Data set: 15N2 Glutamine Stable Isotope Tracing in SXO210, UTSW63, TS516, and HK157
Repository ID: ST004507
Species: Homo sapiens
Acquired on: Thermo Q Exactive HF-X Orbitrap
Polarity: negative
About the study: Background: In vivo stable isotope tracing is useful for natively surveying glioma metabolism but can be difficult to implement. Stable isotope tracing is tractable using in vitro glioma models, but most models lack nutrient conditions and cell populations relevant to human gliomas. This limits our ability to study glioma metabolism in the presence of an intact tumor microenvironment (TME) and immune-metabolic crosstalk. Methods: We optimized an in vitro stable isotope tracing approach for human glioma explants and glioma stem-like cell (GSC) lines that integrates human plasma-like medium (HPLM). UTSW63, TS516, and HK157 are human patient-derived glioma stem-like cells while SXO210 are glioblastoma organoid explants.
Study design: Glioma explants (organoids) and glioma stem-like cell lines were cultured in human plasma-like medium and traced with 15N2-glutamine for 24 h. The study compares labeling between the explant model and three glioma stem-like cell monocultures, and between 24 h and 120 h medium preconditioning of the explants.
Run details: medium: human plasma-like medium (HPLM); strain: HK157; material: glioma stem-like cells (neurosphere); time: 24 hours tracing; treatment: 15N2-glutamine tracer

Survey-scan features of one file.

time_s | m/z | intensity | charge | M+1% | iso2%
235 | 185.998 | 4.9e4 | - | - | -
235 | 190.895 | 4.6e4 | - | - | -
235 | 197.958 | 4.1e4 | - | - | -
236 | 160.969 | 4.8e4 | - | - | -
237 | 156.955 | 9.9e4 | - | - | -
237 | 116.962 | 4.1e4 | - | - | -
237 | 112.040 | 3.6e4 | - | - | -
238 | 194.940 | 1.1e5 | - | - | -
238 | 137.991 | 5.7e4 | - | - | -
238 | 174.964 | 4.1e4 | - | - | -
238 | 71.014 | 3.8e4 | - | - | -
240 | 385.110 | 1.4e5 | - | - | -
240 | 384.984 | 1.2e5 | - | - | -
240 | 250.025 | 6.5e4 | - | - | -
241 | 172.929 | 1.1e5 | - | - | -
241 | 274.069 | 4.0e4 | - | - | -
241 | 144.975 | 3.8e4 | - | - | -
242 | 76.970 | 7.0e5 | - | - | -
242 | 384.834 | 1.3e5 | - | - | -
242 | 277.044 | 7.1e4 | - | - | -
242 | 135.986 | 6.2e4 | - | - | -
242 | 166.016 | 5.3e4 | - | - | -
242 | 169.001 | 4.7e4 | - | - | -
242 | 117.955 | 3.9e4 | - | - | -
242 | 215.092 | 3.6e4 | - | - | -
243 | 160.015 | 1.6e5 | - | - | -
243 | 185.014 | 5.6e4 | - | - | -
243 | 211.964 | 4.3e4 | - | - | -
244 | 124.973 | 1.5e5 | - | - | -
244 | 105.017 | 5.9e4 | - | - | -
244 | 74.962 | 4.4e4 | - | - | -
244 | 158.082 | 4.3e4 | - | - | -
244 | 215.021 | 4.0e4 | - | - | -
245 | 166.054 | 6.0e5 | - | - | -
245 | 210.914 | 1.6e5 | - | - | -
245 | 73.018 | 6.8e4 | - | - | -
245 | 185.998 | 4.2e4 | - | - | -
245 | 330.901 | 3.8e4 | - | - | -
247 | 138.987 | 2.3e5 | - | - | -
247 | 149.994 | 1.2e5 | - | - | -
247 | 139.975 | 4.6e4 | - | - | -
247 | 155.947 | 3.7e4 | - | - | -
248 | 76.970 | 6.7e5 | - | - | -
248 | 385.113 | 1.5e5 | - | - | -
248 | 152.939 | 9.0e4 | - | - | -
248 | 158.989 | 8.0e4 | - | - | -
248 | 236.105 | 5.5e4 | - | - | -
248 | 101.080 | 4.7e4 | - | - | -
249 | 124.974 | 1.2e5 | - | - | -
249 | 384.951 | 4.8e4 | - | - | -
249 | 238.901 | 4.5e4 | - | - | -
250 | 254.874 | 4.8e4 | - | - | -
251 | 296.006 | 5.4e4 | - | - | -
251 | 98.967 | 3.7e4 | - | - | -
252 | 168.947 | 2.2e5 | - | - | -
252 | 168.977 | 5.0e4 | - | - | -
252 | 159.066 | 4.0e4 | - | - | -
254 | 166.054 | 7.3e5 | - | - | -
254 | 96.977 | 1.3e5 | - | - | -
254 | 169.001 | 5.9e4 | - | - | -
255 | 126.017 | 5.4e5 | - | - | -
255 | 168.986 | 2.8e5 | - | - | -
255 | 190.054 | 2.3e5 | - | - | -
255 | 80.012 | 4.5e4 | - | - | -
255 | 96.244 | 4.5e4 | - | - | -
255 | 224.013 | 4.4e4 | - | - | -
255 | 223.029 | 3.9e4 | - | - | -
256 | 122.967 | 3.8e4 | - | - | -
256 | 206.046 | 3.7e4 | - | - | -
257 | 198.965 | 7.1e4 | - | - | -
257 | 212.874 | 4.6e4 | - | - | -
257 | 271.105 | 4.1e4 | - | - | -
257 | 164.984 | 3.6e4 | - | - | -
258 | 72.993 | 5.4e5 | - | - | -
258 | 146.046 | 1.0e5 | - | - | -
258 | 721.398 | 3.7e4 | - | - | -
260 | 223.919 | 4.8e4 | - | - | -
261 | 384.959 | 1.6e5 | - | - | -
261 | 196.900 | 7.4e4 | - | - | -
261 | 176.038 | 6.3e4 | - | - | -
262 | 133.991 | 3.5e5 | - | - | -
262 | 98.025 | 1.9e5 | - | - | -
262 | 262.872 | 6.3e4 | - | - | -
262 | 775.951 | 3.6e4 | - | - | -
263 | 229.113 | 7.3e4 | - | - | -
263 | 877.491 | 6.3e4 | 2 | 76 | -
263 | 235.984 | 3.8e4 | - | - | -
263 | 231.052 | 3.8e4 | - | - | -
263 | 94.984 | 3.6e4 | - | - | -
264 | 168.993 | 1.5e5 | - | - | -
264 | 137.940 | 1.4e5 | - | - | -
264 | 229.055 | 5.4e4 | - | - | -
264 | 101.042 | 4.7e4 | - | - | -
264 | 180.926 | 3.9e4 | - | - | -
265 | 384.830 | 1.5e5 | - | - | -
265 | 384.986 | 1.1e5 | - | - | -
265 | 278.846 | 4.6e4 | - | - | -
267 | 136.999 | 5.4e5 | - | - | -
267 | 822.437 | 6.0e4 | - | - | -
267 | 326.110 | 5.0e4 | - | - | -
267 | 138.941 | 4.1e4 | - | - | -
267 | 211.964 | 3.7e4 | - | - | -
268 | 134.047 | 2.2e5 | - | - | -
268 | 188.939 | 8.2e4 | - | - | -
268 | 135.044 | 6.2e4 | - | - | -
269 | 125.024 | 1.1e5 | - | - | -
269 | 178.072 | 8.2e4 | - | - | -
269 | 152.017 | 6.2e4 | - | - | -
270 | 260.879 | 1.1e5 | - | - | -
270 | 117.055 | 5.9e4 | - | - | -
270 | 225.007 | 3.7e4 | - | - | -
271 | 169.029 | 2.8e5 | - | - | -
271 | 385.109 | 1.6e5 | - | - | -
271 | 168.995 | 1.1e5 | - | - | -
271 | 158.989 | 8.6e4 | - | - | -
271 | 822.937 | 7.5e4 | 2 | 58 | -
271 | 169.002 | 6.3e4 | - | - | -
271 | 100.985 | 5.9e4 | - | - | -
274 | 186.113 | 5.2e5 | 1 | 9 | -
274 | 185.014 | 5.1e4 | - | - | -
274 | 141.020 | 3.9e4 | - | - | -
275 | 162.960 | 9.5e4 | - | - | -
275 | 208.095 | 5.5e4 | - | - | -
276 | 166.016 | 3.9e4 | - | - | -
277 | 85.029 | 3.0e5 | - | - | -
277 | 168.949 | 1.9e5 | - | - | -
277 | 136.991 | 6.8e4 | - | - | -
277 | 185.082 | 4.3e4 | - | - | -
278 | 176.038 | 7.8e4 | - | - | -
278 | 73.018 | 6.8e4 | - | - | -
278 | 278.903 | 3.9e4 | - | - | -
279 | 168.993 | 1.3e5 | - | - | -
279 | 149.994 | 9.7e4 | - | - | -
279 | 141.020 | 4.9e4 | - | - | -
279 | 184.038 | 3.8e4 | - | - | -
281 | 124.974 | 7.5e4 | - | - | -
281 | 137.996 | 7.2e4 | - | - | -
281 | 305.865 | 4.1e4 | - | - | -
282 | 148.061 | 5.7e5 | 1 | 5 | -
284 | 137.035 | 2.5e5 | - | - | -
284 | 120.066 | 9.0e4 | - | - | -
284 | 302.104 | 8.2e4 | - | - | -
284 | 224.857 | 7.9e4 | - | - | -
284 | 251.029 | 5.9e4 | - | - | -
284 | 260.093 | 5.4e4 | - | - | -
284 | 79.957 | 4.5e4 | - | - | -
284 | 318.078 | 4.5e4 | - | - | -
284 | 342.039 | 3.9e4 | - | - | -
285 | 305.079 | 1.0e5 | - | - | -
285 | 208.065 | 9.9e4 | - | - | -
285 | 278.060 | 9.2e4 | - | - | -
285 | 382.032 | 4.4e4 | - | - | -
285 | 280.057 | 4.1e4 | - | - | -
286 | 151.061 | 1.5e5 | - | - | -
286 | 321.053 | 4.4e4 | - | - | -
288 | 168.986 | 1.6e5 | - | - | -
288 | 214.939 | 1.2e5 | - | - | -
288 | 270.935 | 1.0e5 | - | - | -
288 | 101.042 | 4.5e4 | - | - | -
288 | 119.010 | 4.4e4 | - | - | -
288 | 102.056 | 3.8e4 | - | - | -
288 | 163.015 | 3.8e4 | - | - | -
289 | 202.037 | 1.9e5 | - | - | -
289 | 526.165 | 8.9e4 | 1 | 31 | -
289 | 194.020 | 6.2e4 | - | - | -
289 | 308.891 | 5.1e4 | - | - | -
290 | 251.078 | 3.3e5 | 1 | 11 | -
290 | 243.062 | 2.8e5 | - | - | -
290 | 244.059 | 2.2e5 | 1 | 12 | -
290 | 245.056 | 6.6e4 | - | - | -
290 | 279.039 | 5.9e4 | - | - | -
290 | 280.036 | 4.2e4 | - | - | -
290 | 73.030 | 4.1e4 | - | - | -
290 | 273.060 | 3.9e4 | - | - | -
290 | 112.017 | 3.9e4 | - | - | -
290 | 136.045 | 3.8e4 | - | - | -
291 | 385.114 | 1.3e5 | - | - | -
291 | 229.113 | 1.2e5 | - | - | -
291 | 112.040 | 1.2e5 | - | - | -
291 | 110.025 | 4.7e4 | - | - | -
291 | 384.991 | 4.7e4 | - | - | -
292 | 220.887 | 2.5e5 | - | - | -
292 | 326.851 | 5.5e4 | - | - | -
292 | 292.917 | 5.4e4 | - | - | -
292 | 276.853 | 4.9e4 | - | - | -
293 | 82.954 | 5.6e5 | - | - | -
293 | 204.913 | 3.0e5 | - | - | -
293 | 229.041 | 1.1e5 | - | - | -
293 | 139.051 | 3.8e4 | - | - | -
295 | 84.951 | 1.9e5 | - | - | -
295 | 244.905 | 1.1e5 | - | - | -
295 | 149.994 | 8.6e4 | - | - | -
295 | 230.913 | 4.8e4 | - | - | -
295 | 116.080 | 3.8e4 | - | - | -
296 | 110.976 | 1.9e5 | - | - | -
296 | 254.961 | 1.4e5 | - | - | -
296 | 168.993 | 1.1e5 | - | - | -
296 | 167.932 | 5.1e4 | - | - | -
296 | 130.087 | 3.8e4 | - | - | -
296 | 179.014 | 3.5e4 | - | - | -
296 | 144.975 | 3.5e4 | - | - | -
297 | 135.031 | 2.3e5 | - | - | -
297 | 165.077 | 7.9e4 | - | - | -
297 | 100.023 | 7.5e4 | - | - | -
297 | 94.998 | 4.1e4 | - | - | -
297 | 144.066 | 3.6e4 | - | - | -
298 | 144.012 | 6.0e4 | - | - | -
298 | 220.990 | 4.5e4 | - | - | -
299 | 121.031 | 1.9e5 | - | - | -
301 | 169.029 | 2.2e5 | - | - | -
301 | 385.110 | 1.3e5 | - | - | -
301 | 180.952 | 1.1e5 | - | - | -
301 | 248.057 | 7.7e4 | - | - | -
301 | 184.984 | 3.6e4 | - | - | -
302 | 230.045 | 2.1e5 | - | - | -
302 | 326.909 | 7.7e4 | - | - | -
302 | 224.857 | 6.9e4 | - | - | -
302 | 222.937 | 5.5e4 | - | - | -
302 | 168.050 | 4.9e4 | - | - | -
302 | 169.001 | 4.8e4 | - | - | -
302 | 310.935 | 4.5e4 | - | - | -
302 | 80.012 | 3.9e4 | - | - | -
303 | 160.949 | 5.4e4 | - | - | -
303 | 290.161 | 5.3e4 | - | - | -
303 | 310.877 | 4.5e4 | - | - | -
304 | 191.082 | 4.5e4 | - | - | -
305 | 198.962 | 4.6e4 | - | - | -
306 | 158.970 | 6.5e4 | - | - | -
306 | 178.934 | 6.5e4 | - | - | -
306 | 73.018 | 3.5e4 | - | - | -
308 | 424.828 | 3.7e4 | - | - | -
309 | 115.040 | 3.8e5 | 1 | 7 | -
309 | 384.959 | 1.2e5 | - | - | -
309 | 342.883 | 9.6e4 | - | - | -
309 | 384.835 | 8.1e4 | - | - | -
309 | 114.980 | 5.1e4 | - | - | -
309 | 408.854 | 5.0e4 | - | - | -
311 | 270.101 | 3.2e5 | - | - | -
311 | 168.994 | 1.3e5 | - | - | -
311 | 384.986 | 1.0e5 | - | - | -
311 | 239.113 | 9.2e4 | - | - | -
311 | 229.055 | 8.6e4 | - | - | -
311 | 270.942 | 8.3e4 | - | - | -
311 | 214.939 | 6.4e4 | - | - | -
311 | 164.978 | 6.0e4 | - | - | -
311 | 236.861 | 5.6e4 | - | - | -
312 | 87.009 | 5.1e5 | - | - | -
312 | 220.944 | 3.7e5 | - | - | -
312 | 318.864 | 8.2e4 | - | - | -
312 | 238.910 | 6.0e4 | - | - | -
313 | 169.001 | 4.4e4 | - | - | -
315 | 112.040 | 4.5e4 | - | - | -
315 | 136.012 | 3.6e4 | - | - | -
315 | 162.982 | 3.6e4 | - | - | -
316 | 140.985 | 1.0e5 | - | - | -
316 | 172.098 | 6.6e4 | - | - | -
316 | 206.967 | 3.6e4 | - | - | -
317 | 116.972 | 2.1e5 | - | - | -
317 | 169.011 | 4.9e4 | - | - | -
317 | 222.942 | 4.4e4 | - | - | -
318 | 109.004 | 7.3e5 | - | - | -
318 | 226.083 | 1.2e5 | - | - | -
318 | 190.994 | 4.4e4 | - | - | -
319 | 72.993 | 7.4e5 | - | - | -
319 | 118.969 | 7.5e4 | - | - | -
319 | 224.858 | 6.5e4 | - | - | -
319 | 132.946 | 4.2e4 | - | - | -
319 | 254.884 | 3.8e4 | - | - | -
320 | 358.857 | 5.5e4 | - | - | -
320 | 222.885 | 4.0e4 | - | - | -
322 | 110.036 | 6.5e5 | - | - | -
322 | 286.916 | 2.2e5 | - | - | -
322 | 302.890 | 2.0e5 | - | - | -
322 | 368.919 | 1.4e5 | - | - | -
322 | 163.061 | 6.4e4 | - | - | -
322 | 440.860 | 5.2e4 | - | - | -
322 | 392.880 | 4.0e4 | - | - | -
322 | 320.913 | 4.0e4 | - | - | -
323 | 204.970 | 2.3e5 | - | - | -
323 | 384.960 | 9.7e4 | - | - | -
323 | 400.867 | 7.9e4 | - | - | -
323 | 313.150 | 5.0e4 | - | - | -
324 | 368.912 | 4.1e4 | - | - | -
324 | 294.877 | 4.1e4 | - | - | -
325 | 163.072 | 1.1e5 | - | - | -
325 | 424.886 | 5.4e4 | - | - | -
325 | 408.912 | 4.3e4 | - | - | -
325 | 131.071 | 3.8e4 | - | - | -
326 | 223.093 | 7.4e4 | - | - | -
326 | 352.938 | 4.8e4 | - | - | -
328 | 228.985 | 1.1e5 | - | - | -
328 | 168.994 | 9.5e4 | - | - | -
328 | 168.994 | 5.5e4 | - | - | -
328 | 156.998 | 4.7e4 | - | - | -
329 | 109.004 | 6.2e5 | - | - | -
329 | 202.037 | 1.9e5 | - | - | -
330 | 302.947 | 2.0e5 | - | - | -
330 | 236.918 | 1.8e5 | - | - | -
331 | 178.051 | 1.8e5 | - | - | -
331 | 204.064 | 8.4e4 | - | - | -
331 | 132.012 | 6.7e4 | - | - | -
331 | 222.030 | 6.3e4 | - | - | -
331 | 276.943 | 4.7e4 | - | - | -
331 | 229.057 | 3.9e4 | - | - | -
332 | 72.993 | 7.3e5 | - | - | -
332 | 232.924 | 2.1e5 | - | - | -
332 | 249.049 | 1.8e5 | - | - | -
332 | 262.048 | 9.4e4 | - | - | -
332 | 119.011 | 5.8e4 | - | - | -
332 | 314.928 | 4.2e4 | - | - | -
332 | 164.033 | 3.9e4 | - | - | -
333 | 246.074 | 3.5e5 | 1 | 14 | -
333 | 140.985 | 1.6e5 | - | - | -
333 | 181.015 | 1.1e5 | 1 | 18 | -
333 | 147.045 | 8.2e4 | - | - | -
335 | 121.031 | 2.0e5 | - | - | -
335 | 450.922 | 5.7e4 | - | - | -
335 | 482.870 | 5.1e4 | - | - | -
335 | 159.031 | 4.0e4 | - | - | -
336 | 215.033 | 6.4e4 | - | - | -
336 | 454.111 | 4.2e4 | - | - | -
337 | 286.973 | 1.2e5 | - | - | -
337 | 168.949 | 1.1e5 | - | - | -
337 | 125.001 | 9.6e4 | - | - | -
337 | 384.989 | 5.7e4 | - | - | -
337 | 336.887 | 3.9e4 | - | - | -
338 | 267.073 | 1.2e5 | - | - | -
338 | 374.920 | 4.7e4 | - | - | -
338 | 268.070 | 4.0e4 | - | - | -
339 | 101.024 | 2.0e5 | - | - | -
339 | 228.985 | 9.3e4 | - | - | -
339 | 384.834 | 7.1e4 | - | - | -
339 | 466.896 | 6.7e4 | - | - | -
339 | 149.994 | 6.2e4 | - | - | -
339 | 416.898 | 5.1e4 | - | - | -
340 | 131.084 | 5.8e5 | 1 | 6 | -
340 | 215.065 | 1.1e5 | - | - | -
340 | 122.022 | 7.2e4 | - | - | -
340 | 352.945 | 5.5e4 | - | - | -
342 | 212.090 | 2.5e5 | 1 | 12 | -
342 | 266.089 | 1.6e5 | - | - | -
342 | 384.893 | 1.3e5 | - | - | -
342 | 289.101 | 9.3e4 | - | - | -
342 | 228.064 | 6.0e4 | - | - | -
342 | 213.087 | 5.9e4 | - | - | -
342 | 119.059 | 5.0e4 | - | - | -
342 | 176.093 | 4.7e4 | - | - | -
342 | 355.073 | 3.9e4 | - | - | -
342 | 170.080 | 3.9e4 | - | - | -
343 | 130.089 | 8.2e4 | - | - | -
343 | 196.983 | 8.0e4 | - | - | -
343 | 522.863 | 4.3e4 | - | - | -
343 | 190.016 | 3.7e4 | - | - | -
344 | 110.036 | 6.8e5 | - | - | -
344 | 224.858 | 6.6e4 | - | - | -
344 | 156.998 | 4.7e4 | - | - | -
344 | 390.894 | 4.6e4 | - | - | -
345 | 109.004 | 5.4e5 | - | - | -
345 | 181.015 | 9.7e4 | - | - | -
345 | 300.106 | 6.0e4 | - | - | -
346 | 181.009 | 2.9e5 | - | - | -
346 | 328.984 | 1.5e5 | - | - | -
346 | 360.932 | 1.4e5 | - | - | -
346 | 400.924 | 1.1e5 | - | - | -
346 | 426.961 | 9.6e4 | - | - | -
346 | 360.989 | 8.5e4 | - | - | -
346 | 243.081 | 7.5e4 | - | - | -
346 | 121.039 | 3.9e4 | - | - | -
347 | 246.981 | 3.0e5 | - | - | -
347 | 141.047 | 1.6e5 | - | - | -
347 | 442.935 | 7.5e4 | - | - | -
347 | 320.997 | 3.9e4 | - | - | -
349 | 166.018 | 1.6e5 | - | - | -
349 | 482.927 | 5.2e4 | - | - | -
349 | 166.994 | 4.4e4 | - | - | -
349 | 215.028 | 3.8e4 | - | - | -
350 | 130.051 | 2.4e5 | - | - | -
351 | 101.981 | 1.3e5 | - | - | -
351 | 126.905 | 6.1e4 | - | - | -
351 | 115.003 | 4.6e4 | - | - | -
351 | 387.925 | 4.4e4 | - | - | -
351 | 403.899 | 3.9e4 | - | - | -
352 | 181.015 | 1.2e5 | - | - | -
352 | 321.896 | 8.2e4 | - | - | -
352 | 379.880 | 4.9e4 | - | - | -
353 | 284.878 | 6.0e4 | - | - | -
353 | 224.858 | 6.0e4 | - | - | -
353 | 195.014 | 3.9e4 | - | - | -
354 | 159.965 | 9.4e4 | - | - | -
354 | 350.907 | 9.0e4 | - | - | -
354 | 157.970 | 8.9e4 | - | - | -
354 | 366.881 | 8.5e4 | - | - | -
354 | 268.904 | 6.3e4 | - | - | -
354 | 222.952 | 5.3e4 | - | - | -
354 | 231.943 | 5.2e4 | - | - | -
354 | 429.935 | 4.5e4 | - | - | -
354 | 173.031 | 4.2e4 | - | - | -
354 | 209.977 | 4.1e4 | - | - | -
354 | 363.964 | 4.0e4 | - | - | -
354 | 273.076 | 3.6e4 | - | - | -
